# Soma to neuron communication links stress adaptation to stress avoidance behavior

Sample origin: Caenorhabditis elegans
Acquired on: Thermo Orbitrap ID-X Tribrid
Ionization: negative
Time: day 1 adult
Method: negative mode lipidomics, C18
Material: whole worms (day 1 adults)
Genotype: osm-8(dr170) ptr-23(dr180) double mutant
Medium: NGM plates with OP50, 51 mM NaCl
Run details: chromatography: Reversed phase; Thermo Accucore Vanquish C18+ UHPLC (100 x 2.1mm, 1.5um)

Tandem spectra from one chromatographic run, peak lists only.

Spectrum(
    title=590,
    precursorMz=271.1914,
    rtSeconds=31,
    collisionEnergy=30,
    peaks={87.009: 100, 183.103: 82, 271.195: 78, 213.149: 71, 60.038: 69, 245.925: 68, 218.907: 64}
)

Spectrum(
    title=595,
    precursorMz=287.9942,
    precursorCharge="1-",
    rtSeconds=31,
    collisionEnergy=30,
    peaks={59.014: 100, 227.974: 15, 57.024: 11}
)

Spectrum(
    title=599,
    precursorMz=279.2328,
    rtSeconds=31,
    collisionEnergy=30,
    peaks={279.233: 100, 218.535: 7}
)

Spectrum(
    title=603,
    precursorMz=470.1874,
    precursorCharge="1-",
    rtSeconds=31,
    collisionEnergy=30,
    peaks={61.988: 100, 59.014: 27, 66.065: 25, 58.968: 24}
)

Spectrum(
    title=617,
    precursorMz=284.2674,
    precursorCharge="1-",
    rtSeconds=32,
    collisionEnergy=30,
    peaks={284.268: 100, 126.931: 11, 153.950: 10, 71.954: 9}
)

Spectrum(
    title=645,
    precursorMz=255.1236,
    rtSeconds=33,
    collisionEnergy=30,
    peaks={255.125: 100, 62.899: 80}
)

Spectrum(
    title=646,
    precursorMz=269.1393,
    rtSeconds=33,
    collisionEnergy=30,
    peaks={94.908: 100}
)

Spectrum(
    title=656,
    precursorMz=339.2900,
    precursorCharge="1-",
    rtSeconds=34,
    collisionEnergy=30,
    peaks={339.293: 100, 56.084: 17, 51.988: 16, 127.166: 16, 114.155: 15}
)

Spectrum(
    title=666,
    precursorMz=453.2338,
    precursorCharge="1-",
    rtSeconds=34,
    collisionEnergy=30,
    peaks={61.988: 100, 255.932: 28, 129.892: 27, 115.154: 24, 220.920: 22}
)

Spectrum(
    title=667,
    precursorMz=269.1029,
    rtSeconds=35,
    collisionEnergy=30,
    peaks={144.167: 100}
)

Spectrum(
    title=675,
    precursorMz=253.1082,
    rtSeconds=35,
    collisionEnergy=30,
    peaks={209.156: 100, 113.031: 30, 94.938: 27}
)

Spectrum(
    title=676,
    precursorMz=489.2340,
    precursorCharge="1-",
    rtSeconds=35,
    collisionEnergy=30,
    peaks={59.014: 100, 61.989: 71, 435.359: 60, 196.712: 55, 99.414: 52, 91.491: 47, 79.240: 46}
)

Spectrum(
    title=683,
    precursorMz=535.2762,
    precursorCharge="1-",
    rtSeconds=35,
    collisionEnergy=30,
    peaks={133.577: 100, 88.539: 97, 78.892: 95, 59.014: 89, 56.870: 87, 61.988: 84, 166.509: 84, 182.350: 83}
)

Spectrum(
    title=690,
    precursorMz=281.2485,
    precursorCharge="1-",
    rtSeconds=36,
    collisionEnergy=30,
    peaks={281.249: 100}
)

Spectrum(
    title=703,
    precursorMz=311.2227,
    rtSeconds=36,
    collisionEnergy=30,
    peaks={311.220: 100, 59.014: 56, 291.719: 56, 128.932: 54}
)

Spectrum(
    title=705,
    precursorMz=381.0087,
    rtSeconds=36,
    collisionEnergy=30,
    peaks={61.989: 100, 106.022: 64, 192.446: 57, 62.680: 54, 294.645: 53, 92.526: 53, 52.426: 51}
)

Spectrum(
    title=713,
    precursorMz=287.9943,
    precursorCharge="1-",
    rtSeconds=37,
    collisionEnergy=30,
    peaks={59.014: 100, 61.645: 20, 58.503: 16, 77.665: 14, 213.003: 13}
)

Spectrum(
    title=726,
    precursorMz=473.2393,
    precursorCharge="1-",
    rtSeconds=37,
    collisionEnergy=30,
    peaks={59.014: 100}
)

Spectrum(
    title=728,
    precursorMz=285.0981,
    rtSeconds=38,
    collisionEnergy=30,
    peaks={59.014: 100}
)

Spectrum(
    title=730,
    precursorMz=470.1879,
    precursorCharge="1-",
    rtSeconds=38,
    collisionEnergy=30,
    peaks={61.988: 100, 438.380: 40, 170.481: 38, 50.898: 38, 57.209: 35, 76.159: 35, 75.424: 34}
)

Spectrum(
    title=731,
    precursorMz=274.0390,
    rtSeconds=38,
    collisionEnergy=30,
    peaks={274.039: 100, 78.949: 3}
)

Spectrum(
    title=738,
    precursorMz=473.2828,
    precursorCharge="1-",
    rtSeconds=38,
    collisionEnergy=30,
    peaks={59.014: 100, 473.283: 30}
)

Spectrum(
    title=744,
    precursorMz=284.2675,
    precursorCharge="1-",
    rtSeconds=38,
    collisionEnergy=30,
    peaks={284.268: 100, 59.014: 46, 69.867: 12, 137.305: 12, 60.432: 11}
)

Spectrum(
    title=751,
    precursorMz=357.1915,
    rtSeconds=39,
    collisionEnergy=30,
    peaks={59.014: 100, 151.063: 21, 134.048: 20, 87.009: 20}
)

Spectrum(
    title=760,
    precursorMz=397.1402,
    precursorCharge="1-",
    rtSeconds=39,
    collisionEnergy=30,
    peaks={136.040: 100, 59.014: 20, 92.051: 15, 176.095: 11}
)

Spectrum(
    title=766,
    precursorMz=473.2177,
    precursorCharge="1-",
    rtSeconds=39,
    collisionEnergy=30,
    peaks={59.014: 100}
)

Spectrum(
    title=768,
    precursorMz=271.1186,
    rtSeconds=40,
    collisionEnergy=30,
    peaks={271.120: 100, 59.014: 91, 117.976: 48}
)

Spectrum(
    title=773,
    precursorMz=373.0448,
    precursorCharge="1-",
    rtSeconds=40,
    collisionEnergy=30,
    peaks={357.014: 100, 59.014: 29, 225.007: 25, 373.047: 9, 240.121: 5}
)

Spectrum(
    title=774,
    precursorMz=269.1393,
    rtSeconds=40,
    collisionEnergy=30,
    peaks={269.212: 100, 269.249: 78, 269.178: 27, 268.237: 20}
)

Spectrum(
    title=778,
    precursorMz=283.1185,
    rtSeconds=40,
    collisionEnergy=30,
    peaks={59.014: 100}
)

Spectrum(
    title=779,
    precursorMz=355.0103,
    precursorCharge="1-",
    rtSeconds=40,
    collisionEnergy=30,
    peaks={277.123: 100, 59.014: 63, 299.028: 62, 225.009: 28, 212.922: 22, 61.989: 17, 50.014: 16, 164.207: 16}
)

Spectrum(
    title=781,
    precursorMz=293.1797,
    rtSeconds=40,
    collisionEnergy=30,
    peaks={293.179: 100, 249.185: 16, 193.160: 11, 59.014: 9, 63.892: 9}
)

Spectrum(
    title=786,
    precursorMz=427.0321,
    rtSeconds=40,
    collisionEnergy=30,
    peaks={299.026: 100, 357.015: 39, 61.988: 27, 373.050: 25, 59.014: 24, 78.100: 19}
)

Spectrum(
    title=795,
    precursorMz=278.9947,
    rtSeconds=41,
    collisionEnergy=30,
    peaks={59.014: 100, 116.051: 91, 117.054: 67, 101.025: 57, 216.834: 55, 95.013: 51, 276.169: 49}
)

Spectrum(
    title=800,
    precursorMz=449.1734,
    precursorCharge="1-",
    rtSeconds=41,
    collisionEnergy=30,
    peaks={59.014: 100, 61.988: 81, 207.998: 60, 56.080: 52}
)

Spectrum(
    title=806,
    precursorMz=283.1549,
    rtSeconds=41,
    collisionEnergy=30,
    peaks={59.014: 100}
)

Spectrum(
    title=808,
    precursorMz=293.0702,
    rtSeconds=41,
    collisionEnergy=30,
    peaks={293.070: 100, 61.989: 21, 119.947: 20, 97.986: 18, 60.029: 17, 72.053: 12}
)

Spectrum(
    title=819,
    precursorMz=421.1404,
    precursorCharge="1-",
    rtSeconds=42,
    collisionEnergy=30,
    peaks={61.989: 100, 59.014: 85, 421.137: 81, 246.211: 67, 182.907: 65, 138.179: 65, 152.127: 64, 192.164: 58, 239.155: 56}
)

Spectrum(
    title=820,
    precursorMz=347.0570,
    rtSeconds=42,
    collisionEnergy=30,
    peaks={59.014: 100, 61.988: 51, 293.071: 33, 157.933: 24, 63.926: 21}
)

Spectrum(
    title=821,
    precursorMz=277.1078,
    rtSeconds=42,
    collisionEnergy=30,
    peaks={146.083: 100, 59.014: 92, 233.155: 89, 97.030: 83, 116.051: 75, 205.160: 55, 106.021: 44}
)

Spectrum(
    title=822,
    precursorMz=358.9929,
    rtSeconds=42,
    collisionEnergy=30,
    peaks={59.014: 100, 358.996: 62, 61.988: 37, 73.984: 16}
)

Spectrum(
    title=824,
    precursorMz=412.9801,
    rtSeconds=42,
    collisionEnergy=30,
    peaks={59.014: 100, 61.988: 44, 358.993: 37, 52.906: 30, 59.081: 28, 160.943: 27}
)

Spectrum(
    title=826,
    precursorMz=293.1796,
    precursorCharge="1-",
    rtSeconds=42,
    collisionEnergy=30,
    peaks={134.047: 100, 59.014: 86, 119.947: 82, 97.882: 55, 68.893: 55, 159.855: 54}
)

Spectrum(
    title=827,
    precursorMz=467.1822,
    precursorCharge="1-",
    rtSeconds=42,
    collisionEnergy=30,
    peaks={245.110: 100, 61.988: 89, 253.041: 58, 403.018: 50}
)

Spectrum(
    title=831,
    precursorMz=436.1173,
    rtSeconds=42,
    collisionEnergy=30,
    peaks={61.988: 100, 128.837: 25, 377.428: 24, 354.337: 24, 55.909: 24}
)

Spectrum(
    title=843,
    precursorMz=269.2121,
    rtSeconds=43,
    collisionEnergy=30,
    peaks={269.213: 100, 59.014: 20}
)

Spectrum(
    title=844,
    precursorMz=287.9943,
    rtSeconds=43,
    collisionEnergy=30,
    peaks={59.014: 100, 92.102: 15, 78.002: 14}
)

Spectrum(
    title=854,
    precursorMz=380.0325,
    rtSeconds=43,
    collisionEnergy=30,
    peaks={61.988: 100, 143.214: 38, 52.714: 38, 55.403: 34}
)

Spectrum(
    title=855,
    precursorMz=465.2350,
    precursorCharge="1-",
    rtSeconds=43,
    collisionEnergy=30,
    peaks={465.240: 100, 333.194: 49, 119.966: 19, 118.021: 17}
)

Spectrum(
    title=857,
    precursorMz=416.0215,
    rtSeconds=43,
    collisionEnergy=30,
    peaks={59.014: 100, 259.924: 23, 289.152: 22, 132.004: 22}
)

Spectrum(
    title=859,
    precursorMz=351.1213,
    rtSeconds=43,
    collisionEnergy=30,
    peaks={201.705: 100, 99.511: 81, 269.215: 78, 184.642: 71}
)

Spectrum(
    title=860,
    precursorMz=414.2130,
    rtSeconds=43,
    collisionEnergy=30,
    peaks={99.009: 100, 59.014: 65, 199.699: 35, 70.210: 34, 71.227: 34, 67.841: 33, 145.800: 33, 340.512: 32, 57.641: 30}
)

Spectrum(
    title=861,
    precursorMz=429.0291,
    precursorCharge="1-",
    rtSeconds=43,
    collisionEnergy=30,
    peaks={59.014: 100, 299.029: 25, 320.846: 23, 85.869: 21, 338.342: 21}
)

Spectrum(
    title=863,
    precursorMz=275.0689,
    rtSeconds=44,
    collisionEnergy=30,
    peaks={59.014: 100, 183.117: 31, 229.087: 30}
)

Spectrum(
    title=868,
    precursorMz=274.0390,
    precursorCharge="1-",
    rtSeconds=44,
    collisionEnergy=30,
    peaks={274.038: 100, 59.014: 61, 54.858: 16}
)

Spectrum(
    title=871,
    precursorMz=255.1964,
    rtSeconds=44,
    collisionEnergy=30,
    peaks={255.197: 100, 223.109: 66}
)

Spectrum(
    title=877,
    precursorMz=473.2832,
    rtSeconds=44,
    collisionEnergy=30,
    peaks={59.014: 100}
)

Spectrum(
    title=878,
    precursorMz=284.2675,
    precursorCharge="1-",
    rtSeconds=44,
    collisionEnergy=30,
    peaks={284.268: 100, 59.014: 55, 102.255: 12, 179.933: 11, 62.385: 10, 66.450: 10, 70.436: 10}
)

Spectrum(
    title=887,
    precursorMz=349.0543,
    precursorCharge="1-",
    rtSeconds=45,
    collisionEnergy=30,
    peaks={59.014: 100, 69.022: 25, 327.293: 24, 83.968: 24}
)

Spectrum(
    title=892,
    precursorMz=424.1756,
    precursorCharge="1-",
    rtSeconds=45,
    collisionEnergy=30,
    peaks={145.088: 100, 70.684: 41, 160.417: 41, 54.926: 41, 108.955: 39}
)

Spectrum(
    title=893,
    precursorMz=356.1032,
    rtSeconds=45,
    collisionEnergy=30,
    peaks={134.047: 100, 59.014: 16, 296.083: 5, 167.952: 5}
)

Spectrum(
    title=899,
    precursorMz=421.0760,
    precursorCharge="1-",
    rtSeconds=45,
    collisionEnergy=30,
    peaks={141.017: 100, 59.014: 63, 220.297: 37, 64.762: 35, 55.793: 34, 71.769: 31}
)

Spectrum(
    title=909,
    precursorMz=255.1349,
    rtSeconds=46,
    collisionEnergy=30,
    peaks={223.108: 100, 59.014: 78, 94.968: 31, 101.910: 30}
)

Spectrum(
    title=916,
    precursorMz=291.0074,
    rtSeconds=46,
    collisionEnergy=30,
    peaks={59.014: 100, 247.089: 50, 127.002: 48, 141.017: 27, 54.944: 24, 226.142: 22}
)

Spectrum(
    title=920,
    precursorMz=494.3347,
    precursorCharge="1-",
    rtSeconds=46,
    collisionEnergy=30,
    peaks={494.334: 100, 90.382: 10, 52.734: 9, 96.079: 8, 211.555: 7}
)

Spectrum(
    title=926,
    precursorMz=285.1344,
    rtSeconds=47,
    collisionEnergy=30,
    peaks={59.014: 100}
)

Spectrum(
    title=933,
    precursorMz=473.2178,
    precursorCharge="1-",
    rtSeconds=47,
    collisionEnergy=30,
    peaks={59.014: 100}
)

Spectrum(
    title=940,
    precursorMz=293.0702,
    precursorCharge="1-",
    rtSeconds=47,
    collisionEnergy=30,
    peaks={293.070: 100, 59.014: 13, 236.106: 13, 193.160: 10, 221.155: 9, 71.014: 6}
)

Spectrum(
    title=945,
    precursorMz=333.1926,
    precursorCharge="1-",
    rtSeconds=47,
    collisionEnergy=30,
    peaks={59.014: 100, 333.196: 65, 89.025: 24}
)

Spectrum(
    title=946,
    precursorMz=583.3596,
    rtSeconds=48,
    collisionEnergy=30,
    peaks={99.009: 100, 583.365: 7, 350.922: 4}
)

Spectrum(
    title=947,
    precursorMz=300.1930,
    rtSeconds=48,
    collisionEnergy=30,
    peaks={283.995: 100, 59.014: 35, 284.991: 29, 129.104: 13, 151.989: 12}
)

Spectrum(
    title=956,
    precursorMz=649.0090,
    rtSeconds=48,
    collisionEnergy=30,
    peaks={291.271: 100, 207.212: 85, 249.159: 83, 101.045: 81, 584.781: 79, 570.439: 79, 497.551: 78, 151.118: 78, 105.068: 77, 206.088: 76}
)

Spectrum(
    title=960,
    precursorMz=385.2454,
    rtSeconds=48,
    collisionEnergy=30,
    peaks={59.014: 100, 51.960: 22, 292.016: 21, 88.087: 20, 190.156: 20, 239.222: 20, 95.051: 20}
)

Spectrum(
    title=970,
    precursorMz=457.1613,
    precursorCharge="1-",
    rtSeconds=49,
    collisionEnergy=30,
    peaks={136.040: 100, 59.014: 18}
)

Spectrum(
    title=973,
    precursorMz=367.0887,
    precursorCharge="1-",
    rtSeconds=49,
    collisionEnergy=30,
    peaks={367.088: 100, 59.014: 20, 351.058: 16, 205.775: 11}
)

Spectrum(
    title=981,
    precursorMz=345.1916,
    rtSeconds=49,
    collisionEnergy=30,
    peaks={59.014: 100, 87.009: 16, 81.035: 11, 65.057: 10}
)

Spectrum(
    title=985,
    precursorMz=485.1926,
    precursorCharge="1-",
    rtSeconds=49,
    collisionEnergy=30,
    peaks={164.071: 100, 59.014: 43, 366.352: 13, 87.009: 12}
)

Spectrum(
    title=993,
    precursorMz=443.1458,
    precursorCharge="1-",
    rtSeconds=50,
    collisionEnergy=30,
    peaks={59.014: 100, 122.025: 67, 136.040: 63, 58.041: 38, 417.356: 36}
)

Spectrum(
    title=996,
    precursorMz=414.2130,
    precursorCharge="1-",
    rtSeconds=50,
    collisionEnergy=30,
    peaks={59.014: 100, 99.009: 48, 58.453: 25, 163.306: 22, 153.429: 21, 155.009: 21}
)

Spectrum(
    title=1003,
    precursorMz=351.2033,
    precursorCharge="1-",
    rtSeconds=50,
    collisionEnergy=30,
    peaks={351.207: 100, 59.014: 43, 57.998: 28, 169.236: 27, 57.600: 26, 132.226: 25, 53.887: 24, 82.855: 24}
)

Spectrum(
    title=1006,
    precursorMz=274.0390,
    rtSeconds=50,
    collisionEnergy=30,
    peaks={274.039: 100, 59.014: 9, 187.076: 4, 216.160: 4, 60.017: 3, 119.083: 3, 191.212: 3, 51.063: 3}
)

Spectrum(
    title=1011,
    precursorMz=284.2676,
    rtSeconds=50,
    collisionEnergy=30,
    peaks={59.014: 100, 284.267: 90, 204.190: 15, 202.027: 14, 212.021: 11, 76.032: 11}
)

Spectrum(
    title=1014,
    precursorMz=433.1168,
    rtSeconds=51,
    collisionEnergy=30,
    peaks={284.975: 100, 59.014: 34, 59.073: 12, 157.889: 11}
)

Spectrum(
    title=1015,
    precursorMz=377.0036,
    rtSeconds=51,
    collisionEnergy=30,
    peaks={358.993: 100, 284.975: 58, 59.014: 39, 86.059: 9}
)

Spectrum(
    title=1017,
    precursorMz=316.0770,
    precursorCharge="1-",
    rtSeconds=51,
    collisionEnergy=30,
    peaks={59.014: 100, 128.919: 19, 225.008: 19, 302.371: 15}
)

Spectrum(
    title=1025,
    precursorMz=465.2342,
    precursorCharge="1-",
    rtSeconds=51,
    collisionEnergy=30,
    peaks={465.238: 100, 87.009: 62, 59.014: 48, 224.286: 44, 282.263: 35, 175.220: 35, 433.122: 34}
)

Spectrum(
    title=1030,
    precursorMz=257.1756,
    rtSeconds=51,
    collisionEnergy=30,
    peaks={59.014: 100, 155.072: 84, 257.178: 81, 153.093: 49, 85.030: 44, 151.113: 43, 57.035: 42, 85.940: 40, 64.047: 39}
)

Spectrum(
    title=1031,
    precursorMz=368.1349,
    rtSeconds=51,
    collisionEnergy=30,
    peaks={84.878: 100, 59.014: 99, 111.900: 93}
)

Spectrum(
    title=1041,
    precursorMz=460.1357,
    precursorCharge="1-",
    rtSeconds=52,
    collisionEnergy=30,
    peaks={61.988: 100, 136.041: 8, 137.043: 7, 296.275: 7}
)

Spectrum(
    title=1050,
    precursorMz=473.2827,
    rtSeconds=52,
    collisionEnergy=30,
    peaks={59.014: 100, 473.284: 4}
)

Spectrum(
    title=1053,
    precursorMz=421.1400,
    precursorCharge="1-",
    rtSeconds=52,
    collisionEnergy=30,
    peaks={277.123: 100, 59.014: 74, 421.142: 44, 156.990: 38}
)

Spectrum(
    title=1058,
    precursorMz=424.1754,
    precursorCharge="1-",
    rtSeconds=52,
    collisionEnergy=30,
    peaks={61.988: 100, 165.071: 12, 112.864: 11, 312.027: 11}
)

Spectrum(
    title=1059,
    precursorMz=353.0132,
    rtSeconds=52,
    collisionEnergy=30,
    peaks={59.014: 100, 299.026: 66, 66.040: 43, 67.950: 39}
)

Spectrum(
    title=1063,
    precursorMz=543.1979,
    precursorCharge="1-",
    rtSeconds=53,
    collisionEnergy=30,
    peaks={145.051: 100, 59.014: 46, 87.009: 42, 162.983: 31, 127.040: 30, 130.096: 28}
)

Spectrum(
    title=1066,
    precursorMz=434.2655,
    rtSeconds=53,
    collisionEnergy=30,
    peaks={374.244: 100, 285.976: 47, 284.976: 33, 61.989: 27, 417.983: 15, 89.109: 13, 416.987: 13}
)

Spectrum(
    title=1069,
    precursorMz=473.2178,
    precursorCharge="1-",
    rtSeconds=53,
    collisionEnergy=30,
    peaks={59.014: 100}
)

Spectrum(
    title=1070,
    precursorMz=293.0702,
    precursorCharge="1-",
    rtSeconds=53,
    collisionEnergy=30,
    peaks={293.070: 100, 221.154: 3, 236.105: 3, 193.160: 2, 59.014: 1}
)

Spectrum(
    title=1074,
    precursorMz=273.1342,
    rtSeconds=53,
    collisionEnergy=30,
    peaks={59.014: 100, 213.077: 84, 273.136: 67, 87.009: 45, 136.071: 20}
)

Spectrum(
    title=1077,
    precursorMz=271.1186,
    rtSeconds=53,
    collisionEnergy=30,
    peaks={59.014: 100, 271.121: 79, 170.055: 27, 87.009: 26, 85.006: 26}
)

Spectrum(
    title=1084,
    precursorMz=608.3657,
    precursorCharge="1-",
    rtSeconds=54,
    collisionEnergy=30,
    peaks={608.368: 100, 458.552: 15, 265.922: 15, 265.968: 14, 518.504: 13, 146.149: 13, 499.935: 13}
)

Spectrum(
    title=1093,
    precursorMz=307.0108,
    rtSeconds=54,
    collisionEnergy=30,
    peaks={225.008: 100, 59.014: 84, 214.019: 51, 283.163: 49, 198.049: 47}
)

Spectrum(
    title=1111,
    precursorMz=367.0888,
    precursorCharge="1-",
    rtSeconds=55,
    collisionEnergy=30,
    peaks={367.089: 100, 59.014: 15, 351.057: 11, 282.994: 6, 234.048: 5}
)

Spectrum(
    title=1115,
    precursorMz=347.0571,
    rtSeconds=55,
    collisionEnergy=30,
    peaks={59.014: 100, 265.149: 15, 52.828: 13, 145.225: 10, 64.630: 10, 280.337: 9, 90.732: 8}
)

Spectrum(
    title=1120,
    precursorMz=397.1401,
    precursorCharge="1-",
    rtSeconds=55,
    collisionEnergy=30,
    peaks={59.014: 100, 136.041: 63, 62.024: 38, 84.992: 38}
)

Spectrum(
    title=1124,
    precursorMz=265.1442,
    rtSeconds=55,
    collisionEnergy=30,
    peaks={265.148: 100, 96.960: 11, 69.041: 2}
)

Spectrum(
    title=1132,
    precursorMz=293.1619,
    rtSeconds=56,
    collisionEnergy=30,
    peaks={236.106: 100, 221.155: 74, 193.160: 64, 220.149: 33, 207.248: 31, 146.163: 30, 251.159: 23}
)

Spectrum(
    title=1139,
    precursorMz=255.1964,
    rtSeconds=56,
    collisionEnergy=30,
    peaks={255.198: 100, 85.055: 9}
)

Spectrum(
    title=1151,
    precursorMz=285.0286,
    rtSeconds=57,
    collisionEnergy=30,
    peaks={59.014: 100, 225.008: 20, 87.009: 7, 99.045: 7}
)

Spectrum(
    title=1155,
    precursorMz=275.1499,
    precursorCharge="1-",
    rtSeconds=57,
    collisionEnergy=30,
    peaks={59.014: 100, 163.034: 79, 275.152: 78, 87.009: 38, 271.122: 33, 53.980: 33}
)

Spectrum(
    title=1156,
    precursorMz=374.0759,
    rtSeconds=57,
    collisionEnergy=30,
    peaks={358.014: 100, 61.988: 53, 59.014: 14, 226.010: 11, 225.008: 10, 359.010: 8, 357.019: 5, 358.822: 5, 193.218: 5, 54.958: 4}
)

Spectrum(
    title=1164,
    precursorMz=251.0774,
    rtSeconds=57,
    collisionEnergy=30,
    peaks={60.044: 100, 130.416: 99, 81.642: 84, 59.488: 81, 128.727: 81}
)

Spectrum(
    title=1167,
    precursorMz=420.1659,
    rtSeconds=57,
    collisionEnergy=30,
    peaks={59.014: 100, 61.988: 59, 83.612: 52, 193.637: 41, 110.799: 41, 160.759: 39, 138.124: 39, 162.368: 37, 68.308: 37, 115.822: 34}
)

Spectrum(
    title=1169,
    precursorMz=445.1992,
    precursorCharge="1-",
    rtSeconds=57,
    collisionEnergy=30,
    peaks={59.014: 100, 427.056: 62, 284.975: 27, 355.170: 23, 149.061: 13, 223.131: 13, 55.899: 12}
)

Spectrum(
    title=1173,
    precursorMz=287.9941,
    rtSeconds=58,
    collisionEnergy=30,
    peaks={59.014: 100, 227.976: 10, 276.258: 7}
)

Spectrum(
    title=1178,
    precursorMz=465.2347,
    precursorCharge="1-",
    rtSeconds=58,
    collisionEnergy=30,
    peaks={465.235: 100, 87.009: 24, 59.014: 13, 61.989: 10, 64.049: 10, 244.880: 10, 324.190: 9}
)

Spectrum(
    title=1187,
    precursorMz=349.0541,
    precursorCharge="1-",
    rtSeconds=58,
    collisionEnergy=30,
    peaks={59.014: 100, 130.173: 29, 211.038: 28, 95.041: 28, 87.999: 27}
)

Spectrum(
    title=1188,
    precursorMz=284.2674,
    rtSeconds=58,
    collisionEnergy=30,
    peaks={284.267: 100, 59.014: 58, 64.936: 10, 99.968: 10, 165.971: 10}
)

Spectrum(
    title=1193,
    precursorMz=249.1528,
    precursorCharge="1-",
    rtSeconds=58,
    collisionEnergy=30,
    peaks={55.682: 100, 88.177: 97, 113.096: 94, 103.031: 93, 52.890: 93, 106.528: 93, 161.518: 91}
)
